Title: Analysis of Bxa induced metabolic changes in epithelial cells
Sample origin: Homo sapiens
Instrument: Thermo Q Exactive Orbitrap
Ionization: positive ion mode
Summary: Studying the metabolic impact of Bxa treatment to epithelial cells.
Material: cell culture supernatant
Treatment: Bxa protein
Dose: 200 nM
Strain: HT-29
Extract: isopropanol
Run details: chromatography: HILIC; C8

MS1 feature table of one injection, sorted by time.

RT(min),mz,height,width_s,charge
6.66,794.606,5.1e4,9,1
6.66,158.060,2.3e4,4,-
6.66,329.128,2.1e4,2,-
6.67,140.143,1.8e5,3,1
6.67,122.096,1.2e5,3,-
6.67,74.096,7.9e4,2,-
6.67,798.601,5.0e4,3,1
6.67,221.092,4.0e4,4,1
6.68,742.575,2.8e4,3,1
6.68,87.401,2.5e4,3,-
6.68,794.569,2.2e4,3,1
6.69,87.624,7.1e4,3,-
6.69,87.625,4.3e4,3,-
6.69,87.400,3.7e4,3,-
6.69,87.735,3.4e4,3,-
6.69,87.736,2.2e4,3,-
6.69,772.622,8.5e4,3,1
6.69,730.575,2.3e4,3,1
6.70,770.606,3.5e4,7,-
6.70,197.128,3.1e4,3,-
6.70,772.586,1.2e5,3,1
6.70,84.509,9.9e4,1,-
6.70,170.085,2.6e4,8,-
6.70,770.570,2.2e4,2,1
6.71,158.027,6.7e4,9,1
6.71,774.637,5.9e4,4,1
6.71,716.559,5.1e4,3,1
6.71,780.553,3.7e4,7,1
6.72,84.509,1.3e5,3,-
6.72,84.510,8.6e4,2,-
6.72,209.092,6.8e4,3,1
6.72,84.621,5.5e4,3,-
6.72,84.622,3.7e4,3,-
6.72,284.149,2.5e4,5,1
6.73,122.096,8.2e4,6,-
6.73,250.178,3.2e4,10,1
6.73,783.069,2.0e4,3,1
6.73,325.053,2.0e4,11,-
6.73,192.066,2.1e4,3,-
6.74,744.554,2.1e4,3,1
6.75,433.093,3.3e4,7,1
6.75,117.066,6.9e4,4,-
6.75,303.071,4.8e4,8,-
6.76,124.087,2.0e5,3,-
6.76,134.060,4.0e4,10,-
6.76,153.074,3.0e4,10,-
6.76,690.544,2.3e4,3,1
6.77,146.980,4.5e4,11,-
6.77,730.539,4.0e4,4,1
6.77,165.113,3.1e4,7,-
6.77,141.959,2.8e4,2,-
6.77,749.625,2.7e4,4,1
6.77,754.536,2.2e4,4,1
6.77,250.988,2.0e4,8,-
6.77,144.982,1.1e5,10,-
6.78,124.087,2.1e5,3,-
6.78,74.096,1.6e5,8,1
6.78,102.128,1.0e5,10,-
6.78,296.046,9.2e4,7,-
6.78,101.071,5.3e4,9,-
6.78,756.553,4.1e4,8,1
6.78,146.081,2.6e4,12,-
6.78,81.619,2.5e4,3,-
6.78,423.064,3.0e4,7,1
6.78,216.923,2.0e4,4,-
6.79,196.170,2.0e5,16,-
6.79,226.952,4.8e4,4,-
6.80,720.554,6.8e4,3,1
6.80,100.112,3.0e4,10,-
6.80,170.077,2.8e4,7,-
6.80,301.285,2.6e4,2,-
6.81,720.591,1.9e5,3,1
6.81,346.025,5.6e4,2,1
6.81,172.085,2.6e4,10,-
6.81,170.086,2.4e4,2,-
6.81,278.038,4.9e4,7,-
6.81,704.523,3.9e4,3,1
6.81,564.359,2.7e4,5,1
6.82,706.538,1.9e5,3,1
6.82,728.520,4.0e4,2,1
6.82,406.132,2.9e4,2,-
6.82,742.572,2.3e4,2,1
6.82,191.081,2.1e4,3,-
6.82,534.192,3.7e4,5,-
6.82,146.117,2.6e4,4,-
6.83,173.130,1.2e5,1,-
6.84,571.138,2.2e4,4,1
6.85,692.559,6.3e4,4,1
6.85,652.160,3.7e4,5,1
6.85,771.233,9.9e4,3,1
6.85,107.049,9.4e4,4,1
6.85,562.190,6.3e4,3,1
6.85,167.084,5.2e4,6,1
6.85,552.167,3.9e4,6,1
6.85,677.703,3.5e4,3,2
6.85,578.155,3.2e4,5,-
6.85,642.131,3.0e4,4,1
6.85,508.203,2.6e4,5,1
6.86,465.099,1.6e5,5,1
6.86,229.097,1.3e5,4,1
6.86,568.199,3.8e4,3,1
6.86,371.327,2.9e4,3,1
6.86,227.079,2.7e4,4,-
6.86,353.147,2.1e4,3,-
6.87,127.125,1.5e5,3,-
6.87,592.222,5.6e4,3,1
6.87,369.113,2.5e4,5,-
6.87,527.159,2.2e4,4,-
6.87,196.118,2.1e4,3,-
6.87,173.453,2.0e4,4,-
6.87,405.162,7.6e4,4,1
6.87,776.580,4.6e4,3,1
6.87,779.283,2.1e4,3,1
6.88,194.076,2.7e4,5,-
6.88,473.149,2.4e4,4,1
6.88,556.174,2.3e4,5,-
6.88,218.100,9.4e4,4,1
6.88,122.081,2.1e4,19,-
6.91,196.170,1.7e5,2,-
6.91,413.106,1.0e5,2,1
6.91,114.066,1.0e5,4,-
6.91,481.094,4.9e4,2,1
6.91,204.063,3.5e4,2,-
6.91,250.178,2.6e4,4,-
6.91,296.046,2.2e4,2,-
6.91,74.096,1.4e5,5,1
6.91,134.060,5.0e4,2,1
6.91,101.071,3.5e4,6,-
6.91,616.162,2.2e4,2,1
6.92,130.097,1.4e5,2,1
6.92,102.128,8.7e4,3,-
6.92,136.048,4.9e4,4,-
6.92,112.087,2.9e4,4,-
6.92,317.325,2.7e4,11,-
6.92,138.128,9.5e4,4,1
6.92,481.176,3.9e4,3,1
6.92,250.165,3.3e4,4,1
6.93,170.085,3.5e4,4,-
6.94,172.085,2.8e4,5,-
6.94,134.060,4.7e4,6,-
6.94,183.078,3.1e4,4,-
6.95,91.054,8.0e4,4,1
6.95,289.293,6.0e4,12,-
6.95,633.161,5.8e4,4,1
6.95,83.060,5.0e4,3,-
6.95,318.191,4.8e4,4,-
6.95,95.049,4.7e4,3,-
6.95,568.162,4.0e4,6,-
6.95,381.080,3.3e4,4,1
6.95,385.137,3.0e4,3,1
6.95,406.132,3.6e4,4,1
6.95,619.123,2.6e4,4,1
6.95,121.065,2.0e4,4,-
6.96,610.175,6.5e4,4,1
6.96,632.157,1.9e5,4,-
6.98,196.170,1.7e5,4,-
6.98,365.278,3.4e4,3,1
6.99,497.089,1.6e5,6,1
6.99,413.106,3.5e4,3,1
7.00,124.087,1.4e5,5,1
7.00,294.033,7.4e4,4,1
7.00,203.081,1.2e5,9,-
7.00,202.078,3.7e4,21,-
7.00,343.296,2.4e4,3,1
7.00,430.008,2.3e4,3,-
7.01,136.076,2.1e5,1,-
7.01,362.020,1.1e5,4,1
7.01,481.094,2.7e4,3,1
7.02,199.004,1.2e5,4,-
7.02,201.002,5.4e4,5,1
7.02,173.991,4.9e4,5,-
7.02,171.185,3.5e4,10,-
7.02,167.154,2.2e4,8,-
7.02,128.107,2.9e4,9,-
7.03,203.081,1.3e5,2,1
7.03,136.076,1.3e5,2,-
7.03,102.128,1.3e5,7,1
7.03,226.952,1.1e5,3,1
7.03,83.060,7.8e4,5,-
7.03,221.092,2.1e4,6,-
7.03,150.128,1.7e5,3,1
7.03,171.993,9.6e4,6,1
7.03,158.027,7.9e4,21,1
7.03,608.386,3.3e4,4,1
7.03,526.432,3.0e4,11,-
7.03,482.406,2.9e4,11,1
7.03,158.964,2.8e4,3,-
7.03,346.025,2.7e4,4,-
7.04,196.170,2.0e5,7,-
7.04,210.050,6.5e4,4,-
7.04,144.982,6.2e4,12,-
7.04,391.285,2.6e4,11,1
7.04,141.959,2.0e4,1,-
7.04,74.096,1.4e5,3,-
7.04,262.180,3.5e4,11,1
7.04,170.086,2.3e4,3,-
7.05,146.980,2.6e4,12,-
7.05,170.077,2.6e4,3,-
7.06,203.081,1.1e5,10,-
7.06,210.050,7.1e4,2,1
